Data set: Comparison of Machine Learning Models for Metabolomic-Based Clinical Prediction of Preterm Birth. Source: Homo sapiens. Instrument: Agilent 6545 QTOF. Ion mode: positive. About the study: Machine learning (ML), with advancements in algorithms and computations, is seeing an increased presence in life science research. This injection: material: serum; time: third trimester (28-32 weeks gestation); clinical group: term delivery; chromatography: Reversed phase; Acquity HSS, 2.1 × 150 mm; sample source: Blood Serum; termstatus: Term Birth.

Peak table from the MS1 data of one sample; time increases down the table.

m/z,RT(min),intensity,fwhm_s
98.984,5.77,6.4e3,3
301.118,5.77,1.2e3,4
195.099,5.78,4.2e3,4
210.112,5.78,2.2e3,3
251.088,5.78,1.4e3,8
155.046,5.78,1.3e3,4
361.201,5.78,1.1e3,7
242.247,5.78,1.8e3,8
257.099,5.79,9.8e2,18
343.135,5.79,1.5e3,3
309.226,5.79,1.3e3,7
246.094,5.79,1.1e3,4
174.091,5.79,8.7e2,6
301.161,5.80,2.0e3,10
300.215,5.80,1.1e3,4
227.125,5.80,9.1e2,9
167.107,5.80,8.3e2,4
238.141,5.81,4.4e3,3
309.130,5.81,2.8e3,3
421.221,5.81,9.3e2,4
200.127,5.81,5.3e3,3
327.176,5.81,9.1e2,5
249.109,5.82,3.5e3,5
532.367,5.82,1.2e3,8
269.099,5.83,2.6e3,5
274.140,5.83,1.4e3,4
206.114,5.83,1.3e3,3
291.119,5.83,1.4e3,4
311.146,5.84,4.1e3,3
292.069,5.84,3.9e3,5
188.000,5.84,3.0e3,5
71.085,5.84,2.6e3,5
136.056,5.84,1.7e3,5
229.077,5.84,1.3e3,4
112.990,5.84,1.1e3,5
321.122,5.84,1.1e3,3
337.093,5.84,1.0e3,3
86.517,5.84,9.0e2,6
172.028,5.84,4.2e3,5
482.189,5.84,3.1e3,3
434.158,5.84,3.0e3,3
235.092,5.84,2.9e3,5
191.128,5.84,2.8e3,3
247.085,5.84,2.7e3,3
161.064,5.84,2.1e3,6
405.205,5.84,2.1e3,3
202.113,5.84,1.6e3,3
212.098,5.84,1.4e3,3
343.066,5.84,1.4e3,3
223.048,5.84,9.7e2,3
291.051,5.84,9.3e2,4
297.061,5.84,9.1e2,3
419.194,5.84,8.8e2,3
156.068,5.84,8.6e2,5
219.098,5.85,2.4e3,5
155.038,5.85,1.8e3,3
281.097,5.85,1.7e3,3
218.087,5.85,1.5e3,3
297.170,5.85,1.1e3,3
425.211,5.85,9.7e2,3
99.080,5.86,5.7e3,5
205.082,5.86,5.3e3,3
290.044,5.86,1.1e3,6
203.066,5.86,2.8e3,3
244.262,5.86,1.7e3,4
295.114,5.86,1.1e3,3
351.134,5.87,2.1e3,3
194.088,5.87,1.0e3,4
241.104,5.88,2.5e3,4
507.275,5.88,2.0e3,9
239.124,5.88,5.9e3,6
430.330,5.88,1.9e3,3
265.104,5.88,1.0e3,4
245.115,5.88,8.6e2,5
329.192,5.89,2.4e3,6
221.114,5.90,5.4e3,5
259.151,5.90,2.2e3,3
355.125,5.92,1.5e3,4
301.117,5.92,8.5e2,2
229.141,5.93,4.3e3,4
551.302,5.93,1.6e3,8
374.214,5.94,9.0e2,5
222.146,5.94,8.4e2,3
285.166,5.94,4.4e3,4
105.033,5.94,9.9e2,4
179.104,5.95,5.2e3,4
149.060,5.95,3.8e3,3
343.171,5.95,1.5e3,6
625.375,5.95,4.3e3,8
211.095,5.95,1.2e3,8
260.101,5.95,9.8e2,4
251.161,5.95,8.5e2,4
152.016,5.96,2.3e3,4
310.200,5.97,1.0e3,4
327.177,5.97,9.9e2,5
626.378,5.97,9.8e2,8
420.263,5.98,2.1e3,9
139.111,5.98,1.8e3,4
195.099,5.98,3.3e3,4
326.192,5.99,2.5e3,4
144.138,5.99,1.8e3,4
157.122,5.99,9.0e2,4
189.138,5.99,8.6e2,3
217.080,5.99,9.7e2,8
262.141,6.00,1.3e3,3
288.216,6.00,1.3e3,3
595.328,6.00,1.2e3,8
209.077,6.00,1.0e3,4
243.156,6.00,3.7e3,5
669.401,6.02,2.3e3,7
346.195,6.02,2.1e3,6
244.263,6.02,1.6e3,4
242.247,6.02,1.5e3,4
265.187,6.03,9.7e2,3
295.150,6.03,2.3e3,5
149.023,6.04,1.3e3,4
271.150,6.05,4.5e3,11
458.331,6.05,1.2e3,10
142.122,6.05,1.0e3,6
181.122,6.05,5.1e3,4
123.080,6.05,9.7e2,5
247.129,6.07,8.9e2,5
111.080,6.07,2.2e3,4
341.156,6.07,9.0e2,8
167.106,6.07,8.9e2,5
352.171,6.08,1.1e3,4
235.130,6.08,2.8e3,10
368.208,6.08,1.9e3,8
313.161,6.08,1.4e3,7
261.107,6.08,1.0e3,7
291.117,6.09,4.4e3,5
247.153,6.09,3.8e3,5
163.567,6.09,3.5e3,4
143.054,6.09,3.1e3,4
387.198,6.09,1.3e3,5
713.426,6.09,1.1e3,7
215.058,6.09,8.5e2,3
317.192,6.09,2.3e3,3
296.183,6.09,9.9e2,5
502.357,6.10,1.5e3,8
257.117,6.10,9.3e2,3
369.150,6.11,2.4e3,6
172.133,6.11,1.6e3,4
257.135,6.11,8.7e2,10
289.140,6.12,1.0e3,5
236.128,6.12,8.2e2,4
233.114,6.12,2.9e3,5
192.100,6.13,1.3e3,3
231.060,6.13,1.1e3,4
255.120,6.13,2.6e3,4
433.239,6.13,1.4e3,10
263.124,6.13,1.3e3,8
287.146,6.13,1.3e3,5
390.221,6.14,1.8e3,8
141.554,6.15,1.6e3,3
215.115,6.15,9.2e2,4
164.107,6.15,1.4e3,3
287.181,6.16,2.1e3,7
185.116,6.16,1.5e3,4
101.059,6.16,9.7e2,3
339.176,6.17,1.3e3,6
285.094,6.18,5.8e3,3
412.234,6.18,1.3e3,7
208.094,6.18,1.2e3,4
232.989,6.19,1.6e3,3
347.159,6.19,1.5e3,4
227.059,6.19,1.1e3,5
254.971,6.19,1.1e3,4
211.094,6.19,2.9e3,4
233.075,6.19,1.7e3,4
134.546,6.19,1.1e3,4
147.080,6.19,1.1e3,4
234.986,6.19,9.1e2,4
477.265,6.20,1.5e3,10
546.382,6.20,1.2e3,8
244.262,6.20,1.8e3,4
302.231,6.21,2.6e3,3
242.247,6.21,1.3e3,5
318.130,6.21,1.0e3,4
312.178,6.21,9.8e2,3
265.140,6.22,2.5e3,10
361.218,6.24,1.4e3,3
241.140,6.24,9.8e2,6
305.134,6.25,1.2e3,8
590.409,6.25,1.1e3,8
434.247,6.25,1.1e3,9
237.109,6.26,3.9e3,4
231.097,6.26,8.2e2,11
205.131,6.28,1.3e3,4
144.138,6.29,6.5e3,4
205.083,6.29,3.0e3,4
264.156,6.29,1.6e3,4
355.171,6.29,1.2e3,4
521.291,6.30,1.7e3,9
303.119,6.31,5.8e3,4
267.119,6.31,3.3e3,4
291.119,6.31,1.4e3,4
105.033,6.31,1.6e3,4
241.104,6.31,9.6e2,5
255.120,6.32,5.0e3,4
